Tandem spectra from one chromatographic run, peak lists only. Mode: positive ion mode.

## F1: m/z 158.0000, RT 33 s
strong (>30%): 97.0078 106.9921 125.0027
medium (5-30%): 78.9973
weak (<5%): 111.9685 139.9242 148.0186

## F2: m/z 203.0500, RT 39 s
strong (>30%): 120.8785
medium (5-30%): 99.0442 179.9157 179.9506 197.9263 203.0529
weak (<5%): 102.0915 141.0911 161.9051 161.9402

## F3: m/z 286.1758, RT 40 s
strong (>30%): 102.1279 103.1312 208.9553
medium (5-30%): 190.9449 226.9655
weak (<5%): 120.0235 152.9650 173.9985

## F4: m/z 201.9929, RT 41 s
strong (>30%): 97.0078 120.0238 130.0081 148.0187
medium (5-30%): 78.9973 102.0914 118.8806
weak (<5%): 102.0130 168.9926 183.8737

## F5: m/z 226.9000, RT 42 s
strong (>30%): 185.8713 203.8820
medium (5-30%): 100.1122 144.8447 221.8926
weak (<5%): 162.8554 208.9546 209.1663 226.8978

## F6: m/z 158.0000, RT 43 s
strong (>30%): 84.9599 97.0077 106.9921 125.0027
medium (5-30%): 78.9973 102.9704 120.9810
weak (<5%): 143.9968 148.0186

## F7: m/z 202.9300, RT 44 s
strong (>30%): 120.8785
medium (5-30%): 84.9600 97.0077 130.0080 148.0186 149.0223 162.0075 179.9153 189.0008 197.9264

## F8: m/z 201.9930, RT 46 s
strong (>30%): 97.0077 120.0237 130.0081 148.0186
medium (5-30%): 78.9972
weak (<5%): 102.0130 125.0027 150.9818 168.9924 178.9751

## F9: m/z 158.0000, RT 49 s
strong (>30%): 97.0077 106.9921 125.0027
medium (5-30%): 78.9973 84.9599
weak (<5%): 102.9703 148.0188

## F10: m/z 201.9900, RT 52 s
strong (>30%): 97.0078 102.0915 120.0238 130.0081 148.0187
medium (5-30%): 78.9973
weak (<5%): 85.0649 102.0133 123.1170 168.9920

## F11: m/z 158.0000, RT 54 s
strong (>30%): 97.0078 106.9921 125.0027
medium (5-30%): 78.9973
weak (<5%): 148.0188

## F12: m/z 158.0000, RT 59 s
strong (>30%): 97.0078 106.9921 125.0028
medium (5-30%): 78.9973
weak (<5%): 148.0185

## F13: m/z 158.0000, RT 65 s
strong (>30%): 97.0077 106.9921 125.0027
medium (5-30%): 78.9973
weak (<5%): 148.0187

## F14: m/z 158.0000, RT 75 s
strong (>30%): 97.0078 106.9921 125.0027
medium (5-30%): 78.9973
weak (<5%): 148.0185

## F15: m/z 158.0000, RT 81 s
strong (>30%): 97.0077 106.9921 125.0026
medium (5-30%): 78.9973
weak (<5%): 148.0186

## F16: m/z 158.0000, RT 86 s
strong (>30%): 97.0077 106.9920 125.0026
medium (5-30%): 78.9973
weak (<5%): 148.0186 158.0033

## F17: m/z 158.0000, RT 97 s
strong (>30%): 97.0077 106.9920 125.0026
medium (5-30%): 78.9972
weak (<5%): 130.0082 148.0186

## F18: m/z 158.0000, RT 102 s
strong (>30%): 97.0077 106.9921 125.0027
medium (5-30%): 78.9972
weak (<5%): 148.0187

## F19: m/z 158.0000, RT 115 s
strong (>30%): 97.0078 106.9921 125.0027
medium (5-30%): 78.9973
weak (<5%): 148.0188

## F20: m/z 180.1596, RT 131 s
strong (>30%): 96.9952 97.9914 105.0336 116.0018 162.0073 162.0551 174.9854
medium (5-30%): 84.9598 120.0805 143.9971

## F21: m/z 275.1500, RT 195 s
strong (>30%): 275.1466
weak (<5%): 84.9597 162.0758 210.9507 216.0376 266.0963

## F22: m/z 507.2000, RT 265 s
strong (>30%): 412.1459 448.1227 457.2043
medium (5-30%): 268.9783 270.9581 356.0840 507.1968
weak (<5%): 294.9944 398.1302

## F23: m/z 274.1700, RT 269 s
strong (>30%): 274.1706
medium (5-30%): 91.0574 232.9282
weak (<5%): 84.9598 93.0543 176.9385 204.9338 223.0632 224.0626 250.9390

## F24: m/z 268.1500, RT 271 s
strong (>30%): 268.1520
medium (5-30%): 117.0910 251.1851
weak (<5%): 175.1330

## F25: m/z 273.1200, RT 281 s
strong (>30%): 273.1225
medium (5-30%): 91.0574
weak (<5%): 75.0263 93.0368 208.9549 216.0377 223.0626 270.9578

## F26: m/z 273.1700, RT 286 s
strong (>30%): 273.1673
medium (5-30%): 91.0575 265.1071
weak (<5%): 111.0442 115.0751 143.0701 161.0808 208.9553 223.0628

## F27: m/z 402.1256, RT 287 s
strong (>30%): 284.9732 402.1255
medium (5-30%): 268.9784 282.9940
weak (<5%): 254.9629 270.9579 301.0043 302.9835 319.0148 370.0991

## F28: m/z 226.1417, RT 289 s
strong (>30%): 162.0076 226.1416
medium (5-30%): 84.9598 102.9704 143.9969
weak (<5%): 134.0128 161.9697 180.0188 184.9696 194.1149

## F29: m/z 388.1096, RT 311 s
strong (>30%): 268.9783 270.9575 388.1097
medium (5-30%): 288.9679
weak (<5%): 272.9368 286.9886 290.9474

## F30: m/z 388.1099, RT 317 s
strong (>30%): 268.9783 388.1098
medium (5-30%): 270.9578 288.9678
weak (<5%): 80.9479 141.0222 269.0059 272.9374 286.9885 290.9484

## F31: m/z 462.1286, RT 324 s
strong (>30%): 344.9769 462.1285
medium (5-30%): 346.9569 361.0083
weak (<5%): 304.1907

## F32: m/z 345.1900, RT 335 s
strong (>30%): 273.1673 345.1890
medium (5-30%): 315.1240
weak (<5%): 253.0458 316.1255

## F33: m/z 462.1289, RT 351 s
strong (>30%): 344.9771 462.1288
medium (5-30%): 346.9561 361.0080
weak (<5%): 364.9669

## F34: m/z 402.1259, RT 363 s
strong (>30%): 268.9786 284.9735 285.0096 402.1242
medium (5-30%): 282.9943 303.0202
weak (<5%): 254.9632 266.9985 270.9580 301.0051

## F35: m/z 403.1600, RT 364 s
strong (>30%): 269.9785 285.9738 286.0104 403.1643
medium (5-30%): 268.9787 282.9949 283.9943 284.9737 285.0099 304.0203

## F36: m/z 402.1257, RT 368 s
strong (>30%): 284.9736 402.1235
medium (5-30%): 254.9627 268.9783 282.9938 285.0075
weak (<5%): 270.9567 301.0040 302.9844 343.0504

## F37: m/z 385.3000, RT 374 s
strong (>30%): 285.0098 350.1096 368.1201
medium (5-30%): 117.0911 118.0945 268.9784 283.0303 324.0935 367.1361
weak (<5%): 303.0201

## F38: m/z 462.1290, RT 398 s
strong (>30%): 344.9771 462.1287
medium (5-30%): 346.9561 361.0086
weak (<5%): 326.9647 364.9674

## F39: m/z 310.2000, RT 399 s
strong (>30%): 310.1987
medium (5-30%): 91.0576 293.1100 302.1164
weak (<5%): 80.9481 252.0388 253.0452 273.8124

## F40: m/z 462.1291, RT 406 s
strong (>30%): 344.9771 346.9561 462.1287
medium (5-30%): 361.0083
weak (<5%): 326.9642 364.9668 444.1180

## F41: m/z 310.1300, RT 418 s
strong (>30%): 91.0576 310.1326
medium (5-30%): 93.0368 245.0309 252.0383 253.0462
weak (<5%): 75.0264 107.0523 246.0389 301.1096

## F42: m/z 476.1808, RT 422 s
strong (>30%): 91.0575 359.0294 476.1852
medium (5-30%): 324.9870 342.9979 344.9766
weak (<5%): 285.0098 357.0160 360.9715 361.0091

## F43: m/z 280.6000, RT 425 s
strong (>30%): 91.0575
medium (5-30%): 114.0733 251.0682
weak (<5%): 75.0263 82.9451 92.0561 92.0613 93.0369 194.1158

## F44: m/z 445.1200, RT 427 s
strong (>30%): 345.9772 445.1190
medium (5-30%): 344.9771 361.0085 362.0091
weak (<5%): 109.1357 346.0198

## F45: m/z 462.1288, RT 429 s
strong (>30%): 344.9770 462.1287
medium (5-30%): 346.9561 361.0084
weak (<5%): 326.9654 364.9675 390.2563

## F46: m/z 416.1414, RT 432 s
strong (>30%): 282.9941 298.9890 416.1422
medium (5-30%): 268.9787
weak (<5%): 91.0577 315.0208

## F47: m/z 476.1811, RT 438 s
strong (>30%): 476.1808
medium (5-30%): 91.0575 324.9869 342.9979 359.0291
weak (<5%): 227.0223 229.0021 268.9794 285.0099 341.0178

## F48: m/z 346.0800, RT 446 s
strong (>30%): 264.1573 346.0818
medium (5-30%): 180.0994

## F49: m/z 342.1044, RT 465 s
strong (>30%): 285.0097 324.0935
medium (5-30%): 268.9784 284.0256 308.0618 342.1041
weak (<5%): 282.0462 283.0304 292.0305 303.0200

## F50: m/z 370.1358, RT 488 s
strong (>30%): 285.0096 370.1358
medium (5-30%): 268.9784 303.0199 352.1250
weak (<5%): 266.9986 283.0301

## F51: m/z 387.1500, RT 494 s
strong (>30%): 288.0073 387.1505
medium (5-30%): 270.9756 271.9758 287.0069
weak (<5%): 268.9959 269.9979 286.0075 305.0173 306.0175

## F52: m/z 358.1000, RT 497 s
strong (>30%): 278.1727 358.0993
medium (5-30%): 194.1154

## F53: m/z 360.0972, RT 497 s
strong (>30%): 278.1726 360.0974
medium (5-30%): 194.1153

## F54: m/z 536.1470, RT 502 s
strong (>30%): 402.9643 404.9413 418.9975 420.9356
medium (5-30%): 400.9858 416.9763 422.9523 436.9699 438.9473
weak (<5%): 390.9284

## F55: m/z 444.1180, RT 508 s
strong (>30%): 344.9769 444.1178
medium (5-30%): 361.0081
weak (<5%): 91.0575 326.9652

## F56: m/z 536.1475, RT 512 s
strong (>30%): 418.9956 536.1474
medium (5-30%): 400.9852 402.9649 404.9431
weak (<5%): 344.9764 417.0164 422.9515

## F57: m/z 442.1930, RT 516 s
strong (>30%): 285.0096 442.1931
medium (5-30%): 268.9782 303.0190
weak (<5%): 266.9988 283.0307

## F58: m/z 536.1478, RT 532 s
strong (>30%): 418.9957 536.1471
medium (5-30%): 400.9825 402.9642 404.9428
weak (<5%): 91.0575 417.0185 419.0522 422.9540 518.1360

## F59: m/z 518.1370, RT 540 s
strong (>30%): 418.9956 518.1368
medium (5-30%): 400.9846 402.9643 417.0162

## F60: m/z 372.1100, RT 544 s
strong (>30%): 292.1883 372.1149
medium (5-30%): 208.1310

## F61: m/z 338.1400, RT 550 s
strong (>30%): 338.1361
medium (5-30%): 91.0574
weak (<5%): 114.0735 149.0447 167.0557 232.9276

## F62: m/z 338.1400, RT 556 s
strong (>30%): 338.1364
medium (5-30%): 91.0575
weak (<5%): 93.0366 96.9950 114.0736 149.0452 167.0554 315.1140

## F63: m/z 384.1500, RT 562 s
strong (>30%): 91.0575 384.1515
medium (5-30%): 167.0557 268.9786 285.0099 352.1231
weak (<5%): 149.0453 225.0437 297.0453 299.0616

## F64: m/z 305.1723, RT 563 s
strong (>30%): 305.1737
medium (5-30%): 90.9765 91.0579 95.0859 130.1088 158.1740 164.9743 177.0135 268.2630
weak (<5%): 78.9976

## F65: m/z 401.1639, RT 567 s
strong (>30%): 300.0441 401.1661
medium (5-30%): 285.0280 286.0279 299.0438
weak (<5%): 287.0438 288.0450 342.0908

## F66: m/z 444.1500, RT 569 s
strong (>30%): 91.0575 342.9980 352.1241 359.0286
medium (5-30%): 324.9875 426.1424
weak (<5%): 91.9317 98.9794 255.9863 382.7225

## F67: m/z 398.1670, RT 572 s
strong (>30%): 297.0458 398.1670
medium (5-30%): 283.0304 285.0454 339.0928
weak (<5%): 380.3175

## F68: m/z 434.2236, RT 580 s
strong (>30%): 388.1916
medium (5-30%): 102.9485 132.9589 187.9778 196.9899 201.9938 211.0064 215.0007 228.9807 411.2102

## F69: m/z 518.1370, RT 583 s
strong (>30%): 418.9955 518.1368
medium (5-30%): 400.9847 402.9643
weak (<5%): 417.0164

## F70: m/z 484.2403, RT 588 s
strong (>30%): 268.9786 484.2402
medium (5-30%): 117.0911 254.9632 270.9940 367.0893
weak (<5%): 175.1325 270.9616 272.9740 289.0046

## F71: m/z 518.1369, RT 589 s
strong (>30%): 418.9962 518.1373
medium (5-30%): 400.9854 402.9639
weak (<5%): 417.0193

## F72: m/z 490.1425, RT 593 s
strong (>30%): 250.0750 324.0936
medium (5-30%): 91.0576 226.0380 284.0259 308.0622 344.9761 398.1142
weak (<5%): 266.0153 283.0305

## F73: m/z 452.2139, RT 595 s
strong (>30%): 268.9785 452.2138
medium (5-30%): 270.9942 285.0097 289.0045
weak (<5%): 91.0575 254.9627 303.0192

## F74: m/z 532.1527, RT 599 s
strong (>30%): 344.9770 431.0321 532.1525
medium (5-30%): 91.0575 107.0524 360.9716
weak (<5%): 93.0364 326.9662 378.9833 399.0062

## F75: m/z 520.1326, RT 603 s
strong (>30%): 344.9769 520.1315
medium (5-30%): 91.0576
weak (<5%): 326.9675 419.0108

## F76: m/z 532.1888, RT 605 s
strong (>30%): 91.0574 344.9768 532.1891
weak (<5%): 114.0733 225.0427 326.9645 359.0285 367.9931 399.0055 415.0364

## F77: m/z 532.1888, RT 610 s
strong (>30%): 91.0574 344.9768
medium (5-30%): 107.0523 360.9717 431.0319
weak (<5%): 114.0735 326.9648 367.9931 399.0064 415.0378

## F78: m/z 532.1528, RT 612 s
strong (>30%): 91.0574 344.9769
medium (5-30%): 107.0524 360.9716 431.0320
weak (<5%): 114.0735 326.9645 367.9923 399.0059 415.0372

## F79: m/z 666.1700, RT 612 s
strong (>30%): 91.0575 460.9513 666.1750
medium (5-30%): 149.0452 167.0554 478.9617
weak (<5%): 109.1016 318.3958 373.6891 439.8708

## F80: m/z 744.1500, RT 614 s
strong (>30%): 91.0574 744.1511
medium (5-30%): 225.0440 534.9719 594.9448
weak (<5%): 285.0107 344.9784 518.9385 538.9262 608.9950

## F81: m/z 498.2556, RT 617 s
strong (>30%): 268.9785 498.2558
medium (5-30%): 236.1494 270.9940 282.9942 289.0042 381.1045
weak (<5%): 199.1697 254.9631 480.3696

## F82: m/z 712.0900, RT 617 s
strong (>30%): 594.9370 712.0854
medium (5-30%): 157.1187 318.2401 344.9754 349.2165 610.9668
weak (<5%): 79.9369 79.9896 198.9099

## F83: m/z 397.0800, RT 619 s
strong (>30%): 379.3142 397.0816
medium (5-30%): 317.2291
weak (<5%): 116.1066 123.1170 142.1228 233.0504 339.9710 340.9787 371.0898

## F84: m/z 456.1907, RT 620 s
strong (>30%): 285.0096 456.1908
medium (5-30%): 91.0575 268.9784 355.0703
weak (<5%): 303.0201 339.0394 373.0806

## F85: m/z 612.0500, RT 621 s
strong (>30%): 285.0096 450.1979 530.1240 532.1226
medium (5-30%): 268.9787 349.0779 362.9563 364.9552 452.1958 612.0510

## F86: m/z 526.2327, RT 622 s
strong (>30%): 342.9979 526.2327
medium (5-30%): 91.0576 345.0136
weak (<5%): 227.2006 324.9878 326.9662 327.0021 328.9821 344.9771

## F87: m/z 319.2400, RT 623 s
strong (>30%): 81.0698 109.1015 193.8880 209.1319 213.1856 272.8549

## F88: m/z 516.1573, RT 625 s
strong (>30%): 344.9769 516.1578
medium (5-30%): 91.0575 415.0370 474.9713
weak (<5%): 114.0730 326.9652 367.9944 399.0059

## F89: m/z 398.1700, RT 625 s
strong (>30%): 318.2404
medium (5-30%): 220.1675 234.1467 316.2246 398.1671
weak (<5%): 357.1479

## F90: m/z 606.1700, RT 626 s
strong (>30%): 91.0559 167.0556 418.9956
medium (5-30%): 91.0623 149.0451 225.0433 299.0616 344.9770 400.9847 402.9649

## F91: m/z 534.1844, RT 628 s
strong (>30%): 359.0290 534.1847
medium (5-30%): 91.0575 167.0555 342.9981 363.0039
weak (<5%): 149.0449 225.0434 324.9870 341.0175

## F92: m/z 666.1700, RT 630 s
strong (>30%): 91.0575 167.0558 460.9518 478.9624
medium (5-30%): 107.0524 149.0453 181.0710 476.9469 494.9559 565.0183

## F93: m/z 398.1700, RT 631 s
strong (>30%): 101.0710 316.2250 318.2406
medium (5-30%): 297.0467 357.1488 370.2064
weak (<5%): 95.0854 121.1011 342.1128 380.3182

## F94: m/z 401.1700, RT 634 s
strong (>30%): 310.3110 319.2443
medium (5-30%): 95.0855 192.1007 193.1041 200.1654 307.2631 321.2602 324.2891 401.1664

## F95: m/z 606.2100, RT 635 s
strong (>30%): 91.0574 418.9955 606.2097
medium (5-30%): 149.0451 167.0555 344.9773 400.9845 402.9643 416.9801
weak (<5%): 505.0524

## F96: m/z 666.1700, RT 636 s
strong (>30%): 91.0575 460.9520 666.1750
medium (5-30%): 149.0450 167.0557 478.9612
weak (<5%): 380.9312 418.3792 461.0179 575.7740

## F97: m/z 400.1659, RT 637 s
strong (>30%): 318.2405
medium (5-30%): 178.0840 400.1651
weak (<5%): 320.2483

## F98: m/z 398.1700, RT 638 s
strong (>30%): 318.2405 357.1474 398.1668
medium (5-30%): 118.9718 178.0840 297.0471 309.2792 380.3203
weak (<5%): 95.0857 109.1015

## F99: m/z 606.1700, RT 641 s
strong (>30%): 418.9955 606.1708
medium (5-30%): 91.0575 107.0523 167.0556 181.0713 400.9846 402.9644 416.9800 505.0507

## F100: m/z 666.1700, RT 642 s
strong (>30%): 91.0575 460.9519 666.1749
medium (5-30%): 149.0451 167.0556 478.9622
weak (<5%): 114.0736 225.0438 532.9916 549.0222

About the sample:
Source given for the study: environmental samples
MS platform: Q Exactive
Material: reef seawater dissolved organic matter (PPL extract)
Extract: solid-phase extraction (PPL)
Setting: coral reef, Moorea
Title: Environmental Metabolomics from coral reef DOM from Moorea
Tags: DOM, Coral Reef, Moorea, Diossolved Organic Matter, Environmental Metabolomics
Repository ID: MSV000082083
